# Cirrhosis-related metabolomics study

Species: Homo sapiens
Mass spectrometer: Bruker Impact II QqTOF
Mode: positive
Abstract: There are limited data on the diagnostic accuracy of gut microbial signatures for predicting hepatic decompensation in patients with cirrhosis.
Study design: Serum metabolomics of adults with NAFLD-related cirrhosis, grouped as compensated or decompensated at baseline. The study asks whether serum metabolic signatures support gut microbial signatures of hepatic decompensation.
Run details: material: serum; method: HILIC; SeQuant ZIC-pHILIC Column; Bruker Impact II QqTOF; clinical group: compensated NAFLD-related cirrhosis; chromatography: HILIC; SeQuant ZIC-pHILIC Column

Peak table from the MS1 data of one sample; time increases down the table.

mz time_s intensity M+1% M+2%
664.455 1991 7.5e2 - -
210.084 1991 5.8e2 - -
283.262 1992 9.2e2 - -
296.115 1992 7.1e2 - -
344.228 1992 6.7e2 - -
345.203 1992 6.0e2 - -
128.026 1992 4.9e2 - -
348.308 1992 4.8e2 - -
382.079 1992 4.8e2 - -
246.203 1993 9.2e2 - -
391.282 1993 4.8e2 - -
113.060 1993 7.4e2 - -
229.199 1993 5.8e2 - -
435.254 1993 4.8e2 - -
251.185 1994 7.6e2 - -
255.232 1995 7.5e2 - -
124.040 1995 6.0e2 - -
163.134 1997 5.2e2 - -
269.210 1997 4.9e2 - -
368.066 1998 7.6e2 - -
239.148 1998 6.1e2 - -
115.072 1999 6.9e2 - -
628.366 1999 6.6e2 - -
181.071 1999 4.7e2 - -
309.225 1999 4.1e2 - -
325.309 2000 7.3e2 - -
269.247 2000 7.2e2 - -
696.924 2000 5.4e2 - -
723.929 2000 5.2e2 - -
168.069 2002 6.6e2 - -
166.097 2002 5.8e2 - -
89.070 2002 5.4e2 - -
89.060 2002 4.6e2 - -
419.316 2004 5.9e2 - -
110.060 2005 7.5e2 - -
251.990 2005 6.4e2 - -
433.238 2007 9.5e2 - -
102.128 2007 8.1e2 - -
452.276 2007 6.1e2 - -
331.224 2007 5.4e2 - -
107.071 2007 4.0e2 - -
255.231 2008 5.4e2 - -
101.060 2010 5.9e2 - -
348.311 2011 4.5e2 - -
682.488 2012 6.8e2 - -
347.198 2012 6.4e2 - -
113.071 2012 5.7e2 - -
628.375 2013 7.4e2 - -
723.935 2013 6.3e2 - -
133.106 2013 5.2e2 - -
420.331 2014 8.2e2 - -
211.169 2014 7.5e2 - -
126.055 2014 7.1e2 - -
227.173 2014 5.9e2 - -
269.211 2014 5.3e2 - -
251.986 2015 5.2e2 - -
313.143 2016 1.8e3 - -
159.066 2016 6.4e2 - -
682.479 2016 4.2e2 - -
89.060 2019 5.2e2 - -
168.073 2019 4.9e2 - -
297.276 2020 5.7e2 - -
435.248 2020 5.2e2 - -
382.082 2021 7.0e2 - -
126.066 2021 5.6e2 - -
251.990 2022 6.1e2 - -
227.173 2024 4.4e2 - -
124.040 2025 6.4e2 - -
200.165 2025 5.2e2 - -
360.317 2025 4.6e2 - -
169.123 2025 4.0e2 - -
433.238 2026 8.2e2 - -
153.066 2026 6.6e2 - -
388.254 2027 5.3e2 - -
240.053 2028 7.1e2 - -
137.072 2028 7.0e2 - -
119.088 2030 9.5e2 - -
496.340 2030 5.3e2 - -
136.062 2031 8.9e2 - -
213.147 2031 5.9e2 - -
344.229 2031 5.3e2 - -
348.310 2032 5.7e2 - -
452.276 2032 5.5e2 - -
428.273 2032 5.3e2 - -
229.199 2033 5.9e2 - -
391.281 2033 5.1e2 - -
459.248 2033 4.3e2 - -
123.081 2035 6.8e2 - -
255.230 2035 5.7e2 - -
168.075 2035 5.1e2 - -
244.190 2036 4.8e2 - -
388.253 2037 6.0e2 - -
382.081 2037 5.2e2 - -
133.105 2038 7.4e2 - -
344.224 2038 6.8e2 - -
251.184 2038 5.4e2 - -
171.101 2040 6.8e2 - -
144.983 2040 6.1e2 - -
172.133 2040 5.9e2 - -
347.195 2040 6.7e2 - -
435.250 2040 5.7e2 - -
89.060 2041 6.5e2 - -
344.228 2041 6.0e2 - -
528.267 2041 5.9e2 - -
311.294 2041 6.5e2 - -
183.140 2041 5.0e2 - -
391.284 2042 5.8e2 - -
159.065 2042 5.8e2 - -
339.344 2043 7.6e2 - -
168.071 2043 6.5e2 - -
251.988 2043 6.4e2 - -
393.240 2043 5.5e2 - -
628.371 2044 8.2e2 - -
330.212 2045 5.8e2 - -
124.039 2045 4.8e2 - -
313.273 2045 4.8e2 - -
244.190 2045 6.6e2 - -
364.046 2048 7.8e2 - -
344.224 2048 5.9e2 - -
113.071 2048 4.8e2 - -
309.226 2048 4.7e2 - -
163.133 2048 6.0e2 - -
493.148 2048 4.3e2 - -
305.186 2050 4.6e2 - -
137.071 2050 8.2e2 - -
166.097 2050 6.4e2 - -
101.059 2050 5.0e2 - -
426.213 2052 4.5e2 - -
251.185 2054 6.8e2 - -
144.983 2054 5.4e2 - -
126.067 2054 4.4e2 - -
297.242 2057 5.5e2 - -
200.164 2059 4.4e2 - -
345.205 2059 8.3e2 - -
283.264 2059 4.8e2 - -
185.154 2061 4.5e2 - -
73.065 2061 6.9e2 - -
117.091 2061 6.6e2 - -
344.222 2061 5.5e2 - -
340.141 2061 3.8e2 - -
171.101 2062 5.5e2 - -
241.216 2062 4.8e2 - -
496.341 2062 4.8e2 - -
168.072 2063 7.2e2 - -
101.059 2063 6.8e2 - -
696.928 2063 5.2e2 - -
297.278 2063 6.7e2 - -
124.040 2063 5.8e2 - -
391.287 2063 4.2e2 - -
419.315 2067 4.8e2 - -
344.226 2067 7.9e2 - -
388.249 2067 4.1e2 - -
723.939 2070 4.6e2 - -
244.189 2070 4.1e2 - -
382.082 2071 5.1e2 - -
199.133 2072 4.8e2 - -
229.199 2074 6.5e2 - -
143.081 2074 5.4e2 - -
171.103 2075 3.9e2 - -
268.011 2076 8.9e2 - -
297.242 2076 6.8e2 - -
388.255 2076 4.3e2 - -
144.983 2077 5.5e2 - -
312.202 2077 4.9e2 - -
435.248 2078 5.7e2 - -
391.284 2078 4.7e2 - -
393.240 2078 4.3e2 - -
115.087 2080 9.0e2 - -
682.485 2080 5.7e2 - -
297.279 2080 5.6e2 - -
388.255 2080 4.3e2 - -
239.147 2080 6.3e2 - -
251.987 2082 6.5e2 - -
561.311 2082 5.0e2 - -
528.269 2082 4.5e2 - -
211.170 2083 5.8e2 - -
399.249 2083 4.1e2 - -
251.186 2085 7.6e2 - -
110.060 2085 5.2e2 - -
199.169 2085 5.3e2 - -
126.068 2088 5.3e2 - -
388.251 2089 4.2e2 - -
309.228 2090 6.1e2 - -
117.091 2090 5.2e2 - -
251.990 2093 6.1e2 - -
269.211 2093 4.4e2 - -
435.250 2093 4.3e2 - -
119.087 2095 9.2e2 - -
360.318 2096 4.9e2 - -
376.342 2097 7.4e2 - -
